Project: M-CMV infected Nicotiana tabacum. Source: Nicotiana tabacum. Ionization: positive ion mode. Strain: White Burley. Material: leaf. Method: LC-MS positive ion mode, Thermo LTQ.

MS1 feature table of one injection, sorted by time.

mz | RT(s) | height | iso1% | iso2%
294.9 | 349 | 1.5e4 | - | -
868.0 | 349 | 1.1e4 | - | -
969.6 | 349 | 1.1e4 | - | -
90.2 | 349 | 1.1e4 | - | -
546.5 | 350 | 2.8e4 | - | -
999.6 | 350 | 1.7e4 | - | -
357.4 | 350 | 1.6e4 | - | -
736.0 | 350 | 1.1e4 | - | -
735.1 | 350 | 1.1e4 | - | -
756.1 | 350 | 3.4e4 | - | -
548.4 | 350 | 2.4e4 | - | -
938.6 | 350 | 2.3e4 | - | -
840.5 | 350 | 1.9e4 | 74 | -
864.3 | 350 | 1.6e4 | - | -
857.6 | 350 | 1.5e4 | - | -
855.5 | 350 | 1.4e4 | - | -
995.9 | 350 | 1.1e4 | - | -
160.3 | 350 | 1.1e4 | - | -
917.7 | 351 | 2.8e4 | - | -
362.5 | 351 | 2.1e4 | - | -
764.9 | 351 | 1.7e4 | - | -
122.9 | 351 | 1.5e4 | - | -
624.4 | 351 | 1.4e4 | - | -
965.7 | 351 | 1.3e4 | - | -
893.8 | 351 | 1.3e4 | - | -
337.5 | 351 | 1.1e4 | - | -
742.1 | 351 | 1.1e4 | - | -
805.8 | 351 | 5.9e4 | - | -
198.2 | 351 | 5.6e4 | - | -
408.3 | 351 | 4.1e4 | 32 | -
244.3 | 351 | 3.0e4 | 29 | -
587.7 | 351 | 2.9e4 | - | -
930.6 | 351 | 2.7e4 | 61 | -
809.3 | 351 | 1.6e4 | - | -
996.8 | 351 | 1.6e4 | - | -
743.6 | 351 | 1.1e4 | - | -
589.0 | 351 | 1.1e4 | - | -
782.1 | 352 | 4.9e4 | - | -
360.3 | 352 | 3.7e4 | - | -
366.6 | 352 | 3.7e4 | - | -
839.5 | 352 | 2.6e4 | - | -
873.7 | 352 | 1.9e4 | - | -
854.1 | 352 | 1.4e4 | - | -
666.4 | 352 | 3.6e4 | 39 | -
807.9 | 352 | 2.8e4 | - | -
880.4 | 352 | 2.7e4 | - | -
671.7 | 352 | 2.5e4 | - | -
932.6 | 352 | 2.1e4 | - | -
469.6 | 352 | 2.0e4 | 37 | -
591.2 | 352 | 1.8e4 | - | -
925.4 | 352 | 1.7e4 | - | -
714.6 | 352 | 1.6e4 | - | -
759.9 | 352 | 1.4e4 | - | -
463.8 | 352 | 1.2e4 | - | -
923.5 | 352 | 1.1e4 | - | -
951.9 | 353 | 3.7e4 | 72 | -
808.2 | 353 | 2.2e4 | - | -
813.1 | 353 | 2.1e4 | - | -
322.5 | 353 | 2.0e4 | - | -
872.6 | 353 | 1.6e4 | - | -
919.5 | 353 | 1.4e4 | - | -
518.3 | 353 | 1.3e4 | 47 | -
747.9 | 353 | 1.1e4 | - | -
893.3 | 353 | 1.1e4 | - | -
367.6 | 353 | 4.1e4 | - | -
843.3 | 353 | 2.8e4 | - | -
844.7 | 353 | 1.7e4 | - | -
872.2 | 353 | 1.4e4 | - | -
740.6 | 354 | 3.4e4 | 42 | -
361.5 | 354 | 2.0e4 | - | -
920.5 | 354 | 1.5e4 | - | -
300.5 | 354 | 1.4e4 | - | -
699.1 | 354 | 1.2e4 | - | -
641.9 | 354 | 2.5e4 | - | -
345.5 | 354 | 1.3e4 | - | -
539.5 | 354 | 1.2e4 | - | -
754.5 | 355 | 3.0e4 | - | -
431.7 | 355 | 3.0e4 | - | -
896.1 | 355 | 2.2e4 | - | -
918.6 | 355 | 1.9e4 | - | -
598.5 | 355 | 1.2e4 | - | -
334.5 | 355 | 1.1e4 | - | -
916.4 | 355 | 5.4e4 | - | -
891.1 | 355 | 3.4e4 | - | -
705.9 | 355 | 3.2e4 | - | -
886.8 | 355 | 3.1e4 | - | -
903.9 | 355 | 2.8e4 | - | -
822.8 | 355 | 1.6e4 | - | -
610.4 | 355 | 1.5e4 | - | -
842.8 | 355 | 1.4e4 | 78 | -
983.9 | 355 | 1.4e4 | - | -
760.2 | 355 | 1.4e4 | - | -
920.9 | 355 | 1.3e4 | - | -
301.3 | 355 | 5.6e4 | - | -
636.5 | 355 | 3.1e4 | - | -
834.7 | 355 | 2.6e4 | - | -
550.7 | 355 | 2.5e4 | - | -
808.7 | 355 | 2.4e4 | - | -
878.9 | 355 | 2.3e4 | - | -
929.7 | 355 | 2.1e4 | - | -
790.0 | 355 | 2.1e4 | - | -
849.9 | 355 | 1.9e4 | - | -
850.8 | 355 | 1.9e4 | - | -
978.6 | 355 | 1.8e4 | - | -
844.2 | 355 | 1.7e4 | - | -
852.7 | 355 | 1.6e4 | - | -
759.5 | 355 | 1.6e4 | - | -
234.1 | 355 | 1.5e4 | - | -
714.0 | 355 | 1.4e4 | 40 | -
856.8 | 355 | 1.4e4 | - | -
660.6 | 355 | 1.3e4 | - | -
642.7 | 355 | 1.2e4 | - | -
160.3 | 355 | 1.2e4 | - | -
192.2 | 355 | 1.1e4 | - | -
599.4 | 356 | 5.8e4 | 53 | -
432.4 | 356 | 5.1e4 | 35 | -
799.6 | 356 | 3.9e4 | - | -
862.8 | 356 | 1.9e4 | - | -
921.9 | 356 | 1.8e4 | 88 | -
653.7 | 356 | 1.6e4 | 48 | -
640.6 | 356 | 1.3e4 | - | -
981.2 | 356 | 1.2e4 | - | -
832.8 | 356 | 1.2e4 | - | -
239.2 | 356 | 1.2e4 | - | -
427.5 | 356 | 1.1e4 | - | -
437.6 | 356 | 5.3e4 | 34 | -
621.5 | 356 | 4.2e4 | 31 | -
876.8 | 356 | 3.3e4 | 74 | -
159.0 | 356 | 3.0e4 | - | -
637.6 | 356 | 2.7e4 | - | -
643.7 | 356 | 2.4e4 | - | -
303.6 | 356 | 1.6e4 | - | -
823.7 | 356 | 1.5e4 | - | -
989.6 | 356 | 1.5e4 | - | -
667.8 | 356 | 1.4e4 | - | -
926.0 | 356 | 1.3e4 | - | -
310.4 | 356 | 1.3e4 | - | -
859.7 | 356 | 1.1e4 | - | -
959.0 | 357 | 2.7e4 | - | -
902.8 | 357 | 1.9e4 | - | -
643.5 | 357 | 1.8e4 | - | -
908.7 | 357 | 1.7e4 | - | -
861.8 | 357 | 1.5e4 | - | -
165.0 | 357 | 1.4e4 | - | -
929.2 | 357 | 1.3e4 | - | -
873.6 | 357 | 1.2e4 | - | -
898.7 | 357 | 1.1e4 | - | -
967.9 | 357 | 4.6e4 | 66 | -
975.8 | 357 | 2.2e4 | 85 | -
722.4 | 357 | 1.9e4 | - | -
765.7 | 357 | 1.7e4 | - | -
901.9 | 357 | 1.6e4 | - | -
849.2 | 357 | 1.5e4 | - | -
876.0 | 357 | 1.5e4 | - | -
834.0 | 357 | 1.4e4 | - | -
932.0 | 357 | 1.4e4 | - | -
745.8 | 357 | 1.3e4 | - | -
819.8 | 357 | 1.2e4 | - | -
764.4 | 357 | 1.1e4 | - | -
708.8 | 357 | 1.1e4 | - | -
974.7 | 357 | 1.1e4 | - | -
583.8 | 357 | 1.1e4 | - | -
450.4 | 358 | 2.9e4 | 30 | -
914.4 | 358 | 2.6e4 | - | -
933.2 | 358 | 2.5e4 | - | -
904.3 | 358 | 2.2e4 | - | -
825.7 | 358 | 2.1e4 | - | -
816.8 | 358 | 2.1e4 | 52 | -
948.3 | 358 | 2.0e4 | - | -
302.4 | 358 | 1.9e4 | - | -
738.7 | 358 | 1.7e4 | 76 | -
788.9 | 358 | 1.6e4 | - | -
764.0 | 358 | 1.5e4 | - | -
965.9 | 358 | 1.4e4 | - | -
768.0 | 358 | 1.4e4 | - | -
762.7 | 358 | 1.3e4 | - | -
991.4 | 358 | 1.2e4 | - | -
758.2 | 358 | 1.2e4 | - | -
608.0 | 358 | 1.1e4 | - | -
661.6 | 358 | 1.1e4 | - | -
988.4 | 358 | 1.1e4 | - | -
623.6 | 358 | 1.1e4 | - | -
761.1 | 358 | 1.1e4 | - | -
359.3 | 358 | 6.3e4 | - | -
806.8 | 358 | 5.4e4 | 49 | -
306.5 | 358 | 5.0e4 | - | -
90.9 | 358 | 3.5e4 | - | -
86.3 | 358 | 3.1e4 | - | -
341.5 | 358 | 3.0e4 | - | -
975.4 | 358 | 2.3e4 | - | -
375.4 | 358 | 2.3e4 | - | -
889.6 | 358 | 2.1e4 | - | -
449.5 | 358 | 1.8e4 | - | -
978.9 | 358 | 1.8e4 | - | -
855.7 | 358 | 1.7e4 | - | -
369.4 | 358 | 1.6e4 | - | -
822.2 | 358 | 1.4e4 | - | -
852.2 | 358 | 1.4e4 | - | -
762.1 | 358 | 1.4e4 | - | -
871.6 | 358 | 1.3e4 | - | -
